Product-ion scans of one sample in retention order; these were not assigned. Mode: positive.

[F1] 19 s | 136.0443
strong (>30%): 119.037
medium (5-30%): 91.056 92.025 92.052 94.067 107.050 109.050 110.037 120.041
weak (<5%): 65.042 68.999 93.058 94.043 110.060

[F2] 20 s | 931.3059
strong (>30%): 265.087
medium (5-30%): 119.018 136.044 266.089 267.084
weak (<5%): 130.053 202.055 248.060 268.105

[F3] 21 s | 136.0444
strong (>30%): 119.037
medium (5-30%): 92.026 92.052 94.042 94.066 109.052
weak (<5%): 65.016 91.055 93.058 107.052 120.040 136.043

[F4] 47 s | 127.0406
strong (>30%): 127.040
medium (5-30%): 109.031

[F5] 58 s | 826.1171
strong (>30%): 188.072 622.029
medium (5-30%): 205.099 623.033
weak (<5%): 146.062 189.076 206.103 624.038

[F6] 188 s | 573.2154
strong (>30%): 571.235 573.217
medium (5-30%): 102.057 253.139 265.121
weak (<5%): 86.097 136.081 283.152 293.112 323.153 354.902

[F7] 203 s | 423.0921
strong (>30%): 191.072 233.029
medium (5-30%): 163.077 192.075 234.031
weak (<5%): 129.105 132.061 181.088 223.095 423.097

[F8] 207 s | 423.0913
strong (>30%): 191.072
medium (5-30%): 163.077 192.075 233.029
weak (<5%): 129.105 136.076 139.009 234.029 237.116 243.052 267.119

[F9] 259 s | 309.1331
strong (>30%): 108.046 156.013 156.078
medium (5-30%): 92.051 154.062 155.070 173.060 218.024 245.104
weak (<5%): 127.051 141.055 157.081 230.082

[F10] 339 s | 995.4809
strong (>30%): 657.397 995.479
medium (5-30%): 361.074 481.366 537.102 658.406
weak (<5%): 123.042 181.084 482.370 489.238 529.250 538.112 622.028 659.403

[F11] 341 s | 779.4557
strong (>30%): 421.348 422.351 439.358 440.360
medium (5-30%): 129.055 141.020 175.148 189.168 191.183 201.165 203.180 215.181 233.194 457.366

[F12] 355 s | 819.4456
strong (>30%): 819.448
medium (5-30%): 97.067 123.045 123.081 137.060 181.085 195.102 197.082 211.095 237.117 255.123 361.081 459.223 817.416

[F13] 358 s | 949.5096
strong (>30%): 507.135 949.510
medium (5-30%): 99.045 123.082 129.105 193.087 195.100 197.081 237.110 255.121 399.198 425.372 508.134 525.146

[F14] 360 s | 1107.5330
strong (>30%): 1107.531
medium (5-30%): 523.127
weak (<5%): 85.029 111.081 123.084 177.166 179.108 423.362 461.121 469.206 490.228 497.079 524.131 1105.523

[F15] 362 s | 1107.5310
strong (>30%): 1107.532
medium (5-30%): 523.128 783.433 784.427 1105.515
weak (<5%): 123.041 145.050 253.138 409.217 419.195 441.368 515.282 524.130 589.284

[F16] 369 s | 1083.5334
strong (>30%): 145.051 407.369 408.374 423.363
medium (5-30%): 141.020 159.030 163.063 177.041 217.197 335.065 353.074 405.353 424.366 425.375

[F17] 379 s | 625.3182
strong (>30%): 622.029
medium (5-30%): 540.006 623.032
weak (<5%): 331.956 393.972 413.978 415.975 455.988 475.996 477.990 541.010 558.019

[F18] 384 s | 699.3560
strong (>30%): 699.359
medium (5-30%): 123.045 137.059 181.084 195.100 197.081 209.079 223.098 253.108 323.146 381.190 397.182 537.301 697.368

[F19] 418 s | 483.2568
strong (>30%): 313.276
medium (5-30%): 97.066 123.045 123.081 177.088 179.106 181.086 195.099 209.081 237.111 267.121 291.157 314.279 483.253

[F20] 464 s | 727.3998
strong (>30%): 467.373
medium (5-30%): 109.103 123.044 123.083 155.108 181.084 195.101 197.082 209.081 237.114 253.108 255.121 385.184 468.374

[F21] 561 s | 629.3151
strong (>30%): 123.043 123.081 137.059 181.085 183.064 195.101 197.080 209.080 255.120 313.163 327.143 329.159 341.160
medium (5-30%): 223.097

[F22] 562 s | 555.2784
strong (>30%): 123.043 179.069 179.106 181.086 195.101 197.080 209.080 237.112 255.123 267.122 295.154 309.170
medium (5-30%): 123.082 223.096

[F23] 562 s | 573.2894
strong (>30%): 97.066 123.043 123.082 137.059 163.075 181.085 195.100 197.080 209.081 237.109 253.141 255.123 295.155 329.160

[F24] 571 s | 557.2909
strong (>30%): 123.042 123.082 137.059 181.086 195.101 197.079 209.082 223.095 237.111 255.122 295.155 311.145 313.162 329.160

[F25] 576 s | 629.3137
strong (>30%): 123.044 137.060 181.085 195.101 197.081 209.081 237.112 255.122 295.154 311.147 323.148 325.163 329.160 629.315

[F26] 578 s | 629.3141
strong (>30%): 123.042 181.085 183.064 195.101 197.080 209.081 223.096 255.125 311.148 313.166 325.163 329.158 341.157
medium (5-30%): 123.082

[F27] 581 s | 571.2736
strong (>30%): 123.043 123.081 137.060 181.084 195.100 197.080 209.079 237.112 255.122 311.146 329.159
medium (5-30%): 123.117 179.070 223.094

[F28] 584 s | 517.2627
strong (>30%): 123.043 123.082 181.086 255.121 515.445
medium (5-30%): 97.065 137.058 137.098 183.065 195.100 197.079 209.079 237.112 329.159

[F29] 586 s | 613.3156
strong (>30%): 123.043 123.082 137.059 181.086 193.086 197.080 209.080 237.112 251.127 295.152 311.147 313.165 329.157 341.159

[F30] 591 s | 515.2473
strong (>30%): 97.066 123.043 123.082 137.059 181.084 195.100 197.081 209.080 237.111 255.122 267.120 283.263 295.154
medium (5-30%): 256.265

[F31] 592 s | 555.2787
strong (>30%): 123.043 123.082 137.059 181.085 195.100 209.082 223.096 237.112 251.127 255.122 267.121 295.117 295.152 311.147

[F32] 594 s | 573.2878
strong (>30%): 97.067 123.044 137.059 181.086 195.101 197.079 209.079 237.112 255.123 311.147 313.163 329.160 571.469 573.288

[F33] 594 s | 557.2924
strong (>30%): 123.043 123.082 181.086 195.101 197.079 209.080 237.111 251.128 253.104 255.123 295.153 311.146 313.163 329.159

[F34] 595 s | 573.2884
strong (>30%): 123.043 123.082 137.059 181.085 183.064 195.102 197.078 209.079 237.111 255.121 311.147 313.163 329.157 571.470

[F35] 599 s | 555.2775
strong (>30%): 123.043 123.081 123.118 137.059 179.107 181.085 195.103 209.081 223.096 237.111 251.126 255.122 295.118 295.153

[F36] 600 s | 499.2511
strong (>30%): 97.066 123.043 123.082 137.059 179.107 181.085 193.084 195.101 197.079 209.078 235.132 237.113 251.128 255.123

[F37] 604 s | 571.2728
strong (>30%): 123.043 123.082 137.058 181.086 193.085 195.102 197.080 209.080 237.112 255.123 267.121 311.147 313.165 329.157

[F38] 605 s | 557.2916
strong (>30%): 123.043 123.082 137.058 179.107 181.084 193.085 195.103 197.080 209.080 223.096 237.113 255.123 295.153 311.147

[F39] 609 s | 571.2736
strong (>30%): 123.043 123.083 137.060 181.086 193.085 195.099 197.079 209.078 237.111 255.121 295.152 311.147 325.166 329.158

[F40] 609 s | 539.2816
strong (>30%): 97.067 123.043 123.082 123.119 181.085 193.086 223.097 237.110 251.126 282.282 295.154 365.167
medium (5-30%): 109.104 137.097

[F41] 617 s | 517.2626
strong (>30%): 123.043 123.082 137.059 181.085 197.081 255.122 515.445
medium (5-30%): 109.103 179.070 183.064 209.081 237.112 251.128 515.368

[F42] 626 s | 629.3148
strong (>30%): 123.042 123.082 137.059 195.101 197.080 209.079 255.122 313.164 325.163 329.159 627.532
medium (5-30%): 181.084 237.111 341.159

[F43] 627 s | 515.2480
strong (>30%): 123.043 123.082 137.059 169.088 177.091 181.085 193.086 195.101 197.079 209.081 237.113 255.122 267.120 269.138

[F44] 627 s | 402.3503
strong (>30%): 136.054 137.062 138.068 177.093 402.350
medium (5-30%): 97.066 123.081 139.075 149.097 150.068 163.078 183.066 197.080 255.122

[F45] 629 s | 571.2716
strong (>30%): 123.043 123.083 137.058 137.097 181.084 195.100 197.078 209.081 223.096 255.124 267.122 295.153 313.163 329.161

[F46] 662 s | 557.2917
strong (>30%): 111.082 123.042 123.082 124.088 137.058 137.098 181.086 195.101 197.081 255.122 313.163
medium (5-30%): 113.063 237.113 311.149

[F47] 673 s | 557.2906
strong (>30%): 97.067 121.102 123.043 123.082 124.087 137.060 137.100 179.108 181.084 195.101 197.081 223.098 237.112 255.125

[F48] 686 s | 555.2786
strong (>30%): 97.065 123.044 123.083 124.088 137.059 137.098 179.107 181.087 209.080
medium (5-30%): 179.068 195.101 251.128 255.121 295.154

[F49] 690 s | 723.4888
strong (>30%): 495.267 496.271 551.329 552.332 607.392 608.394 663.453
medium (5-30%): 439.204 553.338 609.401 664.458 665.463 685.435 686.439

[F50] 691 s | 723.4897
strong (>30%): 495.267 551.329 552.333 607.391 608.396 663.453
medium (5-30%): 439.206 496.270 553.335 609.395 664.456 685.434 686.438
weak (<5%): 665.459

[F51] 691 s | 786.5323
strong (>30%): 124.088 495.266 551.329 607.392 663.454
medium (5-30%): 125.091 496.268 552.333 553.334 608.393 664.457
weak (<5%): 123.043 609.402 665.457

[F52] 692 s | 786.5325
strong (>30%): 124.089 495.268 551.330 607.392 663.453
medium (5-30%): 125.092 496.270 552.331 608.394 664.455
weak (<5%): 122.098 123.045 123.084 439.207

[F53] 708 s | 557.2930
strong (>30%): 97.067 123.043 123.082 124.088 179.107 197.082 237.110 255.121
medium (5-30%): 137.100 181.086 193.085 195.100 295.152 557.294

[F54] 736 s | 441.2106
strong (>30%): 123.043 124.088 181.085 183.065 193.084 197.081 209.080 223.097 237.113 255.124 439.230
medium (5-30%): 137.059 163.074 165.053

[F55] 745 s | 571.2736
strong (>30%): 123.042 137.060 181.085 195.102 197.080 209.080 237.111 255.120 295.151 313.161 329.158 569.291
medium (5-30%): 121.065 211.097

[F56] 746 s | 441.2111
strong (>30%): 123.043 181.085 193.085 197.081 209.081 223.094 237.112 255.121
medium (5-30%): 137.058 179.068 183.064 195.100 237.148 251.125

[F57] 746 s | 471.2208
strong (>30%): 123.044 181.085 197.080 209.080 223.098 267.123
medium (5-30%): 137.058 179.067 195.102 207.101 221.118 237.111 255.121 265.110

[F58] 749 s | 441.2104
strong (>30%): 123.043 181.085 193.085 195.099 197.080 209.080 237.112 255.123
medium (5-30%): 137.060 177.090 179.068 179.106 183.065 295.154

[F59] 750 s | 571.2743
strong (>30%): 123.042 137.059 179.107 181.085 193.086 197.080 209.080 223.094 235.131 237.111 255.123 311.147 313.164 329.159

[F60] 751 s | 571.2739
strong (>30%): 123.043 137.058 181.085 195.101 197.080 237.112 253.108 255.124 267.121 295.154 311.145 313.165 325.162 329.158

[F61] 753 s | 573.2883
strong (>30%): 123.044 137.059 181.086 183.064 195.100 197.080 209.079 235.131 237.113 255.120 313.163 329.158
medium (5-30%): 311.149 571.497

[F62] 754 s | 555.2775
strong (>30%): 123.043 137.058 181.085 193.084 195.102 197.080 209.079 223.095 237.111 251.126 255.120 295.153 311.150 555.276

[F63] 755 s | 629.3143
strong (>30%): 123.043 137.059 181.085 255.122 311.147 313.164 323.150 329.159
medium (5-30%): 183.064 195.102 197.079 209.080 211.095 325.163

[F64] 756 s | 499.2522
strong (>30%): 123.043 179.069 179.105 181.084 193.084 195.102 197.081 209.079 223.094 235.131 237.112 255.121 295.152
medium (5-30%): 183.064

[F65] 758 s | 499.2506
strong (>30%): 123.043 137.059 179.069 181.085 195.100 197.081 209.079 235.133 237.111 255.123 267.123 295.153 309.169 499.249

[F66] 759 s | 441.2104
strong (>30%): 123.043 137.059 179.069 181.085 183.065 195.102 209.081 223.096 237.111 255.122
medium (5-30%): 177.091 197.080 251.126 295.152

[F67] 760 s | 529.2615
strong (>30%): 123.043 137.059 181.084 193.085 195.101 197.080 209.081 211.095 223.097 237.113 255.121 267.121 325.163 529.264

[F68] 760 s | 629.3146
strong (>30%): 123.043 181.084 197.079 255.122 323.147 329.158
medium (5-30%): 137.059 177.091 183.064 195.100 209.080 237.110 313.162 341.158

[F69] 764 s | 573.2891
strong (>30%): 123.043 137.059 181.084 183.063 193.087 195.102 197.080 209.081 237.112 255.121 295.151 313.163 329.158
medium (5-30%): 311.144

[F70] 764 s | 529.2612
strong (>30%): 123.043 137.059 181.085 183.063 193.086 197.080 209.080 211.096 237.109 251.127 255.122 267.123 283.119 529.266

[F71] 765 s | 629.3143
strong (>30%): 123.043 137.058 181.085 195.100 197.081 237.112 255.122 313.166 329.159 341.157
medium (5-30%): 209.080 295.152 323.148 325.165

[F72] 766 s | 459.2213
strong (>30%): 123.043 137.057 181.086 183.066 197.080 255.123 269.139
medium (5-30%): 165.053 193.086 209.080 237.112 239.088 457.239 457.334

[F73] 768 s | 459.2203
strong (>30%): 123.043 137.059 165.054 181.085 183.064 195.100 197.079 237.109 255.121 269.137
medium (5-30%): 138.066 211.096 251.130 459.221

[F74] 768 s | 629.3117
strong (>30%): 123.043 181.085 195.099 197.080 209.080 237.112 255.123 313.163 329.158 341.158
medium (5-30%): 183.066 311.147 323.149 325.165

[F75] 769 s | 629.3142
strong (>30%): 123.043 137.059 181.085 195.100 197.080 209.080 237.110 255.122 329.159 341.159
medium (5-30%): 183.065 223.096 323.148 325.165

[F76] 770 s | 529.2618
strong (>30%): 123.043 137.058 181.085 183.062 193.086 197.082 209.080 223.095 237.112 255.123 267.124 283.115
medium (5-30%): 211.095 329.157

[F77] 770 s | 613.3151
strong (>30%): 123.044 137.059 181.085 195.099 197.079 209.078 223.095 253.106 255.121 295.151 311.148 313.163 329.158 341.158

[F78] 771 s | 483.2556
strong (>30%): 123.043 179.069 181.085 183.065 195.102 197.080 209.080 223.097 235.132 237.110 295.153 483.254
medium (5-30%): 137.058 351.180

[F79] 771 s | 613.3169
strong (>30%): 123.042 181.086 195.101 197.079 209.080 237.111 251.129 255.121 295.154 311.148 313.164 325.163 329.160 341.159

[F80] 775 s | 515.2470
strong (>30%): 123.043 137.058 181.084 195.102 197.080 209.081 223.094 255.123 267.121
medium (5-30%): 193.084 237.111 251.127 295.154 325.164

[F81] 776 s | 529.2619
strong (>30%): 123.043 137.059 181.085 183.063 195.100 197.080 209.080 223.095 237.113 255.123 267.122 281.137 283.117 529.259

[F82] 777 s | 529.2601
strong (>30%): 123.043 137.059 181.085 193.085 195.100 197.080 207.101 209.080 223.095 267.123
medium (5-30%): 237.110 255.122 283.117 527.279

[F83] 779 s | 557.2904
strong (>30%): 123.043 137.059 181.085 183.064 195.102 197.081 209.080 223.095 237.111 251.127 255.122 313.162 555.280 557.297

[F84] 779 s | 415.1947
strong (>30%): 123.043 209.080 223.094 255.121
medium (5-30%): 179.070 179.106 181.084 183.062 193.084 197.080 207.101 235.128 267.125 283.115

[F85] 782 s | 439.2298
strong (>30%): 121.063 123.043 181.085 193.085 195.100 197.081 209.079 237.111 251.127 255.120 267.121 307.151 437.215 439.228

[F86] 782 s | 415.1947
strong (>30%): 123.044 183.064 197.079 209.080 223.096 255.121 415.194
medium (5-30%): 123.082 181.084 193.087 211.092 251.088 267.121 283.116

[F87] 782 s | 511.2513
strong (>30%): 123.043 163.075 181.085 193.086 195.100 209.080 223.096 235.131 237.112 251.126 267.123 295.153 509.259 511.252

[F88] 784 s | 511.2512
strong (>30%): 123.044 137.059 181.084 193.085 195.101 197.080 209.080 223.096 237.110 249.112 251.126 253.106 267.122 277.145

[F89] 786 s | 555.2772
strong (>30%): 123.043 137.059 179.107 181.085 195.101 197.080 209.080 223.096 237.111 251.127 255.121 267.122 295.154 311.148

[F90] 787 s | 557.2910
strong (>30%): 123.043 137.059 181.084 193.086 195.100 197.080 209.079 223.096 237.110 255.123 295.152 311.148 313.165 557.294

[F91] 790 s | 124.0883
strong (>30%): 106.067 121.090 122.098
medium (5-30%): 79.056 107.074 120.082 124.086
weak (<5%): 77.040 80.060 81.071 92.050 95.052 105.045 108.057

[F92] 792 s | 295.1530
strong (>30%): 115.965 117.961
medium (5-30%): 97.066 119.956 123.042 172.991 174.993 186.971 200.872 209.083 229.960 237.108 254.285 293.138

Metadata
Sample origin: Vigna unguiculata
MS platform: maXis
Extract: methanol
Strain: TUKARA
Project: legume consumption untargeted MS data
